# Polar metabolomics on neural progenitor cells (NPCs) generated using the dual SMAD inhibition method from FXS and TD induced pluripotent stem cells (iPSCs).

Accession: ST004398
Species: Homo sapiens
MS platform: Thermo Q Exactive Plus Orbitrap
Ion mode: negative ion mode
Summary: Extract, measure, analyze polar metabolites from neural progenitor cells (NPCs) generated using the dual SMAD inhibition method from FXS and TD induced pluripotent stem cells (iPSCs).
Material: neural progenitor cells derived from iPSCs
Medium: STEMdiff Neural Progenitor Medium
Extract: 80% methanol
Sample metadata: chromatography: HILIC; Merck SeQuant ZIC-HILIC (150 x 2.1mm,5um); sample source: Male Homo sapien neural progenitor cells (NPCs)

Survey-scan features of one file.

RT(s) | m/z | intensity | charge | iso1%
591 | 74.023 | 9.9e5 | - | -
591 | 312.978 | 4.4e5 | 1 | 6
591 | 511.928 | 1.7e5 | - | -
591 | 78.955 | 1.5e5 | - | -
591 | 293.990 | 1.1e6 | 1 | 3
591 | 535.038 | 4.9e5 | 1 | 13
591 | 413.949 | 3.1e5 | - | -
592 | 433.923 | 2.5e5 | - | -
592 | 491.010 | 2.3e5 | - | -
593 | 703.010 | 4.1e5 | - | -
593 | 393.033 | 4.0e5 | 1 | 6
593 | 178.002 | 2.6e5 | - | -
593 | 170.996 | 2.5e5 | - | -
593 | 315.972 | 1.8e5 | - | -
593 | 182.963 | 1.7e5 | - | -
594 | 423.023 | 8.9e5 | - | -
594 | 422.026 | 2.2e5 | - | -
595 | 152.985 | 3.2e5 | - | -
595 | 282.020 | 1.1e6 | 1 | 8
595 | 545.969 | 5.6e5 | 1 | 29
595 | 546.504 | 1.3e5 | 2 | 59
596 | 426.023 | 1.1e6 | 1 | 11
596 | 625.936 | 5.6e5 | - | -
596 | 328.937 | 3.7e5 | - | -
596 | 403.999 | 3.4e5 | - | -
596 | 264.474 | 3.1e5 | - | -
596 | 346.948 | 2.3e5 | - | -
596 | 282.522 | 1.9e5 | 2 | 50
596 | 473.170 | 1.4e5 | 1 | 21
597 | 516.973 | 1.5e5 | - | -
598 | 390.955 | 2.3e5 | - | -
598 | 565.107 | 1.3e5 | - | -
599 | 134.046 | 4.5e5 | - | -
599 | 626.935 | 1.6e5 | - | -
599 | 131.043 | 1.4e5 | - | -
601 | 76.987 | 2.9e5 | - | -
601 | 723.912 | 2.8e5 | - | -
601 | 685.008 | 2.3e5 | 1 | 17
601 | 178.073 | 1.9e5 | - | -
601 | 587.031 | 1.7e5 | 1 | 24
601 | 125.071 | 1.5e5 | - | -
601 | 124.059 | 1.4e5 | - | -
601 | 84.044 | 1.4e5 | - | -
601 | 308.979 | 1.7e5 | - | -
602 | 189.051 | 7.8e5 | - | -
602 | 72.008 | 1.9e5 | - | -
602 | 272.000 | 1.9e5 | - | -
602 | 129.029 | 1.9e5 | - | -
602 | 209.067 | 1.7e5 | - | -
602 | 85.003 | 1.6e5 | - | -
602 | 137.071 | 1.6e5 | - | -
602 | 121.059 | 1.5e5 | - | -
602 | 154.025 | 1.4e5 | - | -
602 | 168.077 | 1.4e5 | - | -
602 | 174.030 | 1.4e5 | - | -
602 | 148.070 | 1.3e5 | - | -
602 | 123.066 | 1.3e5 | - | -
603 | 289.116 | 8.4e5 | 1 | 11
603 | 625.948 | 3.1e5 | - | -
603 | 362.051 | 2.9e5 | 1 | 9
603 | 317.099 | 2.2e5 | 1 | 11
603 | 387.093 | 2.0e5 | - | -
603 | 127.014 | 1.9e5 | - | -
603 | 94.992 | 1.3e5 | - | -
603 | 201.041 | 1.2e5 | - | -
605 | 144.019 | 1.9e5 | - | -
605 | 436.828 | 1.3e5 | - | -
606 | 536.070 | 4.3e5 | 1 | 17
606 | 119.035 | 1.9e5 | - | -
606 | 394.847 | 1.5e5 | - | -
606 | 122.054 | 1.4e5 | - | -
607 | 393.008 | 2.3e5 | - | -
607 | 262.963 | 2.2e5 | - | -
608 | 314.906 | 7.5e5 | - | -
608 | 80.964 | 4.7e5 | - | -
608 | 314.881 | 3.8e5 | - | -
608 | 426.012 | 2.3e5 | - | -
608 | 349.054 | 2.0e5 | - | -
608 | 434.865 | 2.0e5 | - | -
608 | 454.839 | 1.8e5 | - | -
608 | 338.989 | 1.6e5 | - | -
608 | 216.916 | 1.4e5 | - | -
608 | 241.012 | 3.4e5 | - | -
609 | 357.000 | 5.4e5 | 1 | 7
609 | 182.046 | 2.0e5 | - | -
609 | 176.065 | 1.5e5 | - | -
609 | 278.116 | 1.3e5 | - | -
609 | 216.052 | 1.3e5 | - | -
609 | 252.924 | 2.0e5 | - | -
611 | 103.039 | 1.4e5 | - | -
612 | 378.982 | 1.5e5 | - | -
612 | 192.066 | 1.3e5 | - | -
612 | 563.114 | 5.5e5 | 1 | 23
612 | 545.103 | 1.6e5 | - | -
614 | 425.081 | 1.8e5 | - | -
615 | 214.073 | 1.2e6 | - | -
615 | 184.062 | 1.2e6 | - | -
615 | 123.019 | 1.2e6 | - | -
615 | 201.077 | 1.2e6 | - | -
615 | 139.050 | 1.2e6 | - | -
615 | 120.019 | 1.2e6 | - | -
615 | 135.055 | 1.2e6 | - | -
615 | 138.030 | 1.1e6 | - | -
615 | 134.071 | 1.1e6 | - | -
615 | 174.066 | 1.1e6 | - | -
615 | 213.089 | 1.0e6 | - | -
615 | 114.018 | 1.0e6 | - | -
615 | 160.062 | 1.0e6 | - | -
615 | 188.057 | 1.0e6 | - | -
615 | 210.078 | 1.0e6 | - | -
615 | 191.057 | 9.9e5 | - | -
615 | 108.055 | 9.6e5 | - | -
615 | 228.089 | 9.5e5 | - | -
615 | 185.082 | 9.5e5 | - | -
615 | 200.094 | 9.5e5 | - | -
615 | 140.045 | 9.4e5 | - | -
615 | 162.077 | 9.3e5 | - | -
615 | 193.072 | 9.3e5 | - | -
615 | 178.061 | 9.2e5 | - | -
615 | 161.082 | 9.2e5 | - | -
615 | 147.030 | 9.1e5 | - | -
615 | 96.055 | 8.9e5 | - | -
615 | 225.089 | 8.8e5 | - | -
615 | 179.056 | 8.6e5 | - | -
615 | 137.046 | 8.3e5 | - | -
615 | 200.057 | 8.0e5 | - | -
615 | 115.014 | 7.9e5 | - | -
615 | 158.035 | 7.9e5 | - | -
615 | 196.062 | 7.9e5 | - | -
615 | 174.078 | 7.9e5 | - | -
615 | 176.046 | 7.8e5 | - | -
615 | 127.050 | 7.8e5 | - | -
615 | 203.057 | 7.5e5 | - | -
615 | 165.077 | 7.5e5 | - | -
615 | 199.062 | 7.5e5 | - | -
615 | 159.030 | 7.5e5 | - | -
615 | 205.072 | 7.5e5 | - | -
615 | 199.073 | 7.4e5 | - | -
615 | 177.041 | 7.4e5 | - | -
615 | 135.019 | 7.3e5 | - | -
615 | 176.057 | 7.3e5 | - | -
615 | 183.067 | 7.3e5 | - | -
615 | 135.066 | 7.2e5 | - | -
615 | 203.093 | 7.1e5 | - | -
615 | 204.088 | 6.9e5 | - | -
615 | 110.023 | 6.9e5 | - | -
615 | 151.061 | 6.8e5 | - | -
615 | 212.094 | 6.8e5 | - | -
615 | 241.084 | 6.8e5 | - | -
615 | 151.050 | 6.8e5 | - | -
615 | 162.030 | 6.8e5 | - | -
615 | 142.040 | 6.7e5 | - | -
615 | 104.024 | 6.7e5 | - | -
615 | 155.035 | 6.6e5 | - | -
615 | 143.035 | 6.6e5 | - | -
615 | 164.082 | 6.5e5 | - | -
615 | 89.013 | 6.3e5 | - | -
615 | 191.093 | 6.3e5 | - | -
615 | 98.035 | 6.3e5 | - | -
615 | 211.073 | 6.0e5 | - | -
615 | 154.061 | 5.9e5 | - | -
615 | 158.071 | 5.9e5 | - | -
615 | 226.073 | 5.9e5 | - | -
615 | 119.060 | 5.7e5 | - | -
615 | 97.003 | 5.7e5 | - | -
615 | 243.100 | 5.7e5 | - | -
615 | 229.084 | 5.6e5 | - | -
615 | 230.104 | 5.6e5 | - | -
615 | 232.084 | 5.6e5 | - | -
615 | 218.068 | 5.6e5 | - | -
615 | 169.051 | 5.6e5 | - | -
615 | 156.056 | 5.5e5 | - | -
615 | 76.003 | 5.5e5 | - | -
615 | 217.073 | 5.4e5 | - | -
615 | 213.078 | 5.3e5 | - | -
615 | 237.089 | 5.2e5 | - | -
615 | 185.046 | 5.1e5 | - | -
615 | 149.035 | 5.1e5 | - | -
615 | 176.082 | 5.0e5 | - | -
615 | 190.061 | 4.9e5 | - | -
615 | 153.029 | 4.9e5 | - | -
615 | 220.084 | 4.9e5 | - | -
615 | 170.046 | 4.9e5 | - | -
615 | 146.045 | 4.8e5 | - | -
615 | 230.068 | 4.8e5 | - | -
615 | 189.041 | 4.6e5 | - | -
615 | 215.093 | 4.6e5 | - | -
615 | 100.003 | 4.6e5 | - | -
615 | 244.084 | 4.5e5 | - | -
615 | 201.089 | 4.5e5 | - | -
615 | 219.088 | 4.5e5 | - | -
615 | 172.051 | 4.5e5 | - | -
615 | 94.040 | 4.5e5 | - | -
615 | 188.093 | 4.4e5 | - | -
615 | 123.030 | 4.4e5 | - | -
615 | 141.029 | 4.4e5 | - | -
615 | 79.029 | 4.3e5 | - | -
615 | 212.057 | 4.2e5 | - | -
615 | 218.104 | 4.2e5 | - | -
615 | 223.073 | 4.2e5 | - | -
